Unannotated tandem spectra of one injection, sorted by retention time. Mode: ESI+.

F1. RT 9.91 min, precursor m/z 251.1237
msms = [(82.9438, 0.21), (90.9743, 0.15), (123.0376, 0.14), (142.9624, 0.16), (190.1042, 0.22), (209.0738, 0.14), (249.2417, 0.15), (251.1273, 1.00)]

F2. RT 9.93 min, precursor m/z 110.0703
msms = [(99.5116, 0.35), (110.0716, 1.00)]

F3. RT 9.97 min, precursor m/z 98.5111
msms = [(77.9997, 0.43), (87.0020, 0.98), (88.0036, 0.72), (88.0779, 0.14), (88.9982, 0.53), (90.9452, 0.69), (92.9501, 0.51), (96.0076, 0.90), (97.0084, 1.00)]

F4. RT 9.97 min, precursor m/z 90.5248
msms = [(79.5203, 0.41), (87.0021, 1.00), (87.5035, 0.46), (88.0033, 0.48), (88.7038, 0.09), (90.5238, 0.37)]

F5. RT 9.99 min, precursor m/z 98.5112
msms = [(87.0026, 1.00), (88.0034, 0.22), (97.0110, 0.85)]

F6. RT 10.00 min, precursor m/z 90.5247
msms = [(81.9310, 0.45), (87.0036, 1.00)]

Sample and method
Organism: Homo sapiens
Mass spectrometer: maXis
Preparation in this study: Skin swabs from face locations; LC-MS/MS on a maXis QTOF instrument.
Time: day 1, 0 hours after first use
Material: facial skin swab
Treatment: Colgate facial cleanser
Project: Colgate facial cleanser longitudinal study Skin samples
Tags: Facial cleanser, skin, temporal
MassIVE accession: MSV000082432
